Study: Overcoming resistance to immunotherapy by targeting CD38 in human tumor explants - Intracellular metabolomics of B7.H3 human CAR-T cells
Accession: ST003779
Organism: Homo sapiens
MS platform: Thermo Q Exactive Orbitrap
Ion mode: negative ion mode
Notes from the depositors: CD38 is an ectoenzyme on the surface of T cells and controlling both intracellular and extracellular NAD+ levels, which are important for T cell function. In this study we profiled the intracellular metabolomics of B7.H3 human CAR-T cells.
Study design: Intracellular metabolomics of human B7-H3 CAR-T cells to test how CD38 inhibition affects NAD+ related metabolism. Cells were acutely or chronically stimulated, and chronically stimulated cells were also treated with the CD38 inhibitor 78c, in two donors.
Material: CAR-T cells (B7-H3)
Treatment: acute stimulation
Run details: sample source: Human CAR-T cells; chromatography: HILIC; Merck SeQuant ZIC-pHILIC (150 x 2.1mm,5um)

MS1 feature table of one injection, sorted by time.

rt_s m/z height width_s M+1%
469 135.945 1.8e5 61 -
469 125.900 1.7e5 20 -
471 127.040 2.5e5 14 -
471 216.051 2.2e5 52 -
472 364.001 7.1e5 20 15
472 364.052 5.0e5 16 23
472 425.057 3.0e5 12 -
472 414.981 2.5e5 14 -
472 365.072 2.0e5 25 -
472 204.051 1.8e5 31 -
472 441.978 1.7e5 14 -
472 293.013 1.6e5 32 -
472 223.045 1.5e5 17 -
473 382.062 1.0e6 23 -
473 229.035 5.2e5 19 -
473 572.078 3.0e5 15 -
473 427.035 2.0e5 23 -
474 468.103 7.8e5 15 -
474 322.077 4.9e5 17 -
474 573.074 4.1e5 15 24
474 571.075 3.9e5 17 -
474 245.043 3.4e5 15 -
474 293.068 2.6e5 14 -
475 323.062 1.3e6 28 -
475 317.051 1.0e6 17 13
475 381.078 9.1e5 22 11
475 294.009 5.5e5 28 -
475 371.986 5.2e5 28 -
475 258.920 5.0e5 74 -
475 234.061 3.7e5 21 -
475 305.000 2.8e5 27 -
475 93.034 2.5e5 72 -
475 290.051 2.2e5 19 -
475 126.997 1.9e5 13 -
476 257.030 7.9e5 16 13
476 144.030 5.3e5 24 -
476 377.072 4.9e5 19 21
476 213.051 3.8e5 20 -
476 87.020 2.9e5 12 -
476 336.898 2.5e5 56 -
476 116.959 1.9e5 75 -
476 419.034 1.8e5 22 -
476 485.112 1.7e5 15 -
476 405.067 1.6e5 20 -
476 94.984 1.5e5 37 -
478 165.019 3.8e5 82 -
478 370.099 1.9e5 15 -
479 405.031 3.2e5 10 -
479 192.039 1.6e5 28 -
479 411.068 1.5e5 19 -
480 200.104 6.8e5 20 -
480 157.014 2.9e5 24 -
480 294.070 2.2e5 17 -
480 105.936 1.9e5 64 -
480 370.990 1.7e5 29 -
480 168.030 1.6e5 35 -
480 326.982 1.6e5 27 -
481 151.996 9.5e5 30 -
481 361.005 6.0e5 15 14
481 487.002 3.9e5 25 -
481 283.029 3.8e5 14 -
481 379.068 2.9e5 21 -
481 616.087 2.8e5 21 34
481 378.085 2.2e5 13 -
482 363.020 9.7e5 16 -
482 163.113 3.7e5 85 -
482 242.961 2.1e5 72 -
482 276.931 2.0e5 72 -
482 205.035 1.9e5 47 -
482 228.099 1.5e5 19 -
483 403.060 1.3e6 24 17
483 153.067 1.3e6 9 -
483 123.056 8.3e5 12 -
483 218.030 5.2e5 39 -
483 389.073 4.2e5 22 -
483 121.040 2.8e5 12 -
483 262.056 2.8e5 23 -
483 273.025 2.6e5 37 -
483 191.989 2.0e5 25 -
483 275.998 2.0e5 27 -
483 427.063 1.7e5 9 -
483 167.970 1.7e5 28 -
485 319.067 3.8e5 19 -
485 211.072 2.7e5 15 -
485 364.069 1.7e5 12 -
485 447.089 1.5e5 21 -
486 331.047 1.2e6 25 12
486 409.025 1.1e6 24 17
486 201.040 9.0e5 27 -
486 164.056 4.9e5 14 -
486 417.010 2.1e5 22 -
487 243.050 8.7e5 20 12
487 88.004 8.2e5 20 -
487 408.028 2.7e5 24 -
487 310.901 1.8e5 7 -
487 230.066 1.8e5 54 -
487 250.986 1.7e5 14 -
488 243.061 3.2e5 15 -
488 354.960 1.7e5 14 -
488 415.051 1.6e5 13 -
489 351.073 1.2e6 9 13
489 313.020 6.8e5 23 13
489 319.078 5.4e5 23 -
489 386.034 2.5e5 10 -
489 204.014 1.7e5 14 -
489 292.891 1.5e5 9 -
490 336.074 1.1e6 10 -
490 361.057 3.5e5 13 -
490 350.078 3.3e5 8 -
490 335.077 2.9e5 10 -
490 369.046 1.7e5 35 -
491 362.053 1.2e6 10 16
491 273.061 2.6e5 30 -
491 518.939 2.5e5 12 -
491 458.041 1.6e5 8 -
491 431.046 1.5e5 36 -
493 440.963 6.4e5 12 19
493 361.990 3.7e5 13 -
493 380.063 3.3e5 10 -
493 375.056 3.2e5 10 -
493 422.952 2.9e5 10 -
493 407.083 2.5e5 9 -
493 419.094 2.5e5 9 -
493 175.013 2.4e5 19 -
493 336.989 2.4e5 10 -
493 600.074 2.3e5 10 -
493 100.988 1.8e5 20 -
493 439.967 1.5e5 9 -
494 355.051 9.4e5 13 17
494 170.052 6.2e5 10 -
494 376.049 4.7e5 10 -
494 477.068 4.5e5 12 -
494 290.087 3.2e5 13 -
494 164.038 2.6e5 9 -
494 433.078 2.4e5 12 -
494 374.053 2.4e5 9 -
494 283.104 2.2e5 10 -
494 378.048 2.0e5 10 -
495 128.983 7.3e5 12 -
495 344.030 5.7e5 12 -
495 381.048 5.3e5 12 -
495 343.979 4.7e5 12 -
496 116.983 5.5e5 31 -
496 359.023 4.6e5 10 -
496 305.024 1.6e5 5 -
497 365.083 1.2e6 7 -
497 362.041 5.9e5 13 -
497 372.073 4.7e5 6 -
497 351.037 3.9e5 12 -
497 413.019 2.6e5 10 -
497 96.985 1.9e5 72 -
497 157.062 1.7e5 5 -
497 304.035 1.5e5 9 -
498 219.175 5.3e5 85 -
498 353.089 4.1e5 9 -
498 247.062 3.2e5 9 -
498 364.040 3.1e5 9 -
498 333.027 2.3e5 9 -
498 345.074 2.2e5 6 -
498 272.021 2.1e5 9 -
498 127.975 1.6e5 15 -
500 294.082 5.0e5 12 -
500 290.056 4.5e5 12 -
500 346.991 2.7e5 6 -
500 431.030 2.7e5 10 -
500 321.027 2.4e5 10 -
500 83.762 1.8e5 8 -
501 96.977 7.7e5 82 -
501 185.056 3.9e5 8 -
501 332.042 3.8e5 21 -
501 185.006 2.9e5 10 -
502 293.068 8.8e5 10 -
502 91.022 4.9e5 82 -
502 535.051 4.0e5 8 -
503 95.980 1.2e6 83 -
503 181.071 1.1e6 13 -
503 80.012 3.0e5 81 -
503 141.019 2.8e5 13 -
503 353.070 2.7e5 10 -
503 80.965 2.6e5 75 -
503 292.072 2.0e5 9 -
503 331.088 1.9e5 8 -
504 371.028 5.5e5 9 -
504 365.012 4.0e5 12 -
504 418.995 3.7e5 7 -
504 94.978 2.6e5 13 -
504 385.025 2.6e5 13 -
504 324.062 2.6e5 10 -
504 233.047 2.4e5 10 -
505 157.011 1.0e6 8 -
505 343.033 9.5e5 8 -
505 369.013 8.3e5 10 -
505 268.017 4.9e5 16 -
505 187.022 4.3e5 8 -
505 325.058 4.0e5 13 -
505 178.815 3.4e5 9 -
505 291.071 3.2e5 12 -
505 507.057 2.8e5 6 -
505 337.018 2.6e5 9 -
505 129.055 2.4e5 10 -
505 391.000 2.2e5 5 -
506 293.048 1.2e6 8 -
506 325.094 3.3e5 13 -
506 449.074 2.9e5 14 -
506 249.042 2.4e5 14 -
506 91.739 2.2e5 28 -
506 163.080 2.2e5 15 -
508 192.988 8.6e5 7 -
508 220.983 6.3e5 12 -
508 328.060 4.8e5 28 -
508 222.999 3.4e5 6 -
508 310.055 3.4e5 12 -
509 271.066 1.2e6 7 -
509 238.007 1.1e6 16 -
509 199.805 1.0e6 10 -
509 163.018 7.9e5 10 -
509 334.991 6.6e5 13 -
509 136.863 5.6e5 15 -
509 304.048 4.1e5 16 -
509 194.985 3.6e5 6 -
509 128.007 2.5e5 7 -
509 403.035 2.4e5 8 -
510 134.865 1.1e6 16 -
510 212.056 9.5e5 14 -
510 203.037 5.6e5 17 -
510 383.026 5.3e5 12 -
510 247.026 4.7e5 13 -
510 74.962 3.0e5 9 -
510 201.802 2.8e5 10 -
510 76.763 2.8e5 12 -
511 386.089 1.3e6 6 -
511 262.061 1.2e6 14 -
511 161.026 9.3e5 10 -
511 381.047 3.5e5 7 -
511 298.020 3.3e5 5 -
511 315.056 3.3e5 7 -
512 189.040 1.3e6 14 -
512 277.037 1.2e6 9 -
512 355.051 9.8e5 8 -
512 343.051 9.2e5 7 -
512 363.073 6.3e5 8 -
512 164.836 3.2e5 12 -
512 276.040 3.2e5 9 -
512 361.989 3.0e5 7 -
512 98.024 2.3e5 6 -
513 305.032 1.3e6 6 -
513 316.980 1.1e6 10 -
513 345.027 1.1e6 7 -
513 362.986 1.0e6 8 -
513 254.078 1.0e6 13 -
513 414.084 9.7e5 6 -
513 246.056 7.3e5 21 -
513 353.053 7.0e5 14 -
513 247.045 6.6e5 9 -
513 411.020 6.4e5 8 -
513 213.051 6.4e5 8 -
513 391.068 6.1e5 8 -
513 333.027 5.6e5 12 -
513 215.067 5.0e5 18 -
513 316.035 4.9e5 12 -
513 124.988 4.7e5 24 -
513 346.058 4.3e5 15 -
513 410.025 3.9e5 6 -
513 112.986 3.6e5 13 -
513 353.089 3.5e5 9 -
513 189.004 2.7e5 12 -
515 323.042 1.1e6 8 -
515 154.998 9.8e5 22 -
515 288.040 6.0e5 8 -
515 350.041 5.9e5 16 -
515 83.014 4.8e5 21 -
515 257.030 4.1e5 7 -
515 229.035 3.9e5 7 -
515 290.068 3.8e5 9 -
515 263.040 3.2e5 9 -
516 361.057 1.0e6 12 -
516 279.072 9.6e5 22 -
516 145.003 8.3e5 13 -
516 189.021 7.3e5 20 -
516 200.020 6.9e5 10 -
516 216.051 5.5e5 6 -
516 319.047 5.2e5 10 -
516 158.993 4.6e5 10 -
516 198.040 4.6e5 23 -
516 343.979 4.2e5 10 -
516 183.041 4.0e5 16 -
516 322.046 3.7e5 17 -
516 307.095 3.4e5 8 -
517 344.975 1.1e6 16 -
517 326.965 7.5e5 13 -
517 266.001 7.5e5 15 -
517 178.975 6.3e5 13 -
517 317.062 5.9e5 9 -
517 112.999 5.1e5 18 -
517 228.098 5.1e5 14 -
517 138.019 3.6e5 13 -
517 249.061 3.3e5 16 -
517 270.797 3.0e5 14 -
517 262.056 2.9e5 17 -
517 248.054 2.7e5 22 -
518 261.072 1.3e6 14 -
518 248.077 6.3e5 13 -
518 247.010 6.0e5 9 -
518 156.030 5.3e5 12 -
518 381.078 4.6e5 7 -
518 72.993 3.9e5 43 -
519 362.041 1.2e6 20 -
519 333.063 1.1e6 12 -
519 247.994 8.8e5 13 -
519 290.088 8.0e5 15 -
519 100.040 8.0e5 15 -
519 214.012 6.9e5 8 -
519 211.072 5.4e5 18 -
519 378.085 5.2e5 12 -
519 336.056 5.1e5 5 -
519 108.902 4.7e5 16 -
519 249.991 4.1e5 12 -
519 344.042 3.9e5 6 -
519 348.057 3.9e5 13 -
519 110.899 3.5e5 17 -
519 198.021 2.7e5 7 -
520 326.063 7.5e5 21 -
520 268.800 5.5e5 13 -
520 225.028 4.3e5 15 -
520 102.019 3.4e5 17 -
520 304.067 3.4e5 14 -
520 356.038 3.0e5 7 -
520 191.032 3.0e5 10 -
520 236.077 2.6e5 10 -
521 383.046 1.4e6 12 -
521 217.082 9.7e5 9 -
521 379.032 9.6e5 13 -
521 112.988 9.1e5 15 -
521 145.027 8.2e5 13 -
521 293.012 6.3e5 14 -
521 389.052 5.8e5 13 -
521 172.025 5.7e5 17 -
521 283.958 5.3e5 13 -
521 83.025 4.7e5 17 -
521 216.031 3.3e5 14 -
521 208.010 3.0e5 8 -
523 145.062 1.1e6 7 -
523 371.986 7.0e5 8 -
523 128.892 6.1e5 9 -
523 86.025 3.4e5 13 -
523 163.839 2.9e5 7 -
523 196.065 2.4e5 13 -
524 390.035 7.1e5 9 -
524 96.922 5.1e5 15 -
524 131.035 4.0e5 13 -
524 251.945 3.9e5 8 -
524 190.054 3.6e5 10 -
524 146.866 3.3e5 6 -
524 360.010 2.6e5 6 -
525 226.012 1.4e6 15 -
525 252.941 1.3e6 12 -
525 84.009 1.1e6 25 -
525 372.970 9.1e5 9 -
525 273.072 9.0e5 14 -
525 197.957 8.9e5 10 -
525 288.908 8.2e5 8 -
525 159.845 8.1e5 13 -
525 161.842 8.1e5 8 -
525 72.943 7.9e5 9 -
525 70.946 7.2e5 7 -
525 254.938 6.8e5 10 -
525 183.006 5.7e5 7 -
525 234.930 4.6e5 10 -
525 162.040 4.6e5 18 -
525 199.953 4.4e5 12 -
525 282.033 4.1e5 6 -
525 164.056 3.7e5 12 -
525 311.911 3.3e5 15 -
525 241.029 2.9e5 6 -
525 185.056 2.0e5 15 -
525 313.003 1.8e5 8 -
526 258.920 1.2e6 9 -
526 312.908 1.2e6 16 28
526 201.046 1.1e6 10 -
526 206.030 1.1e6 10 -
526 209.934 8.1e5 7 -
526 276.931 6.7e5 9 -
526 318.010 6.2e5 8 -
526 267.045 5.8e5 10 -
526 130.889 5.6e5 13 -
526 200.104 5.3e5 15 -
526 234.061 5.0e5 13 -
526 293.996 5.0e5 9 -
526 336.898 4.7e5 8 -
526 162.842 4.7e5 5 -
526 228.009 4.6e5 16 -
526 211.931 4.0e5 5 -
526 130.957 4.0e5 18 -
526 158.046 3.8e5 7 -
526 205.052 3.3e5 5 -
526 266.803 3.0e5 14 -
526 389.985 2.4e5 7 -
526 104.007 2.1e5 11 -
527 390.981 1.3e6 10 -
527 201.017 1.2e6 7 -
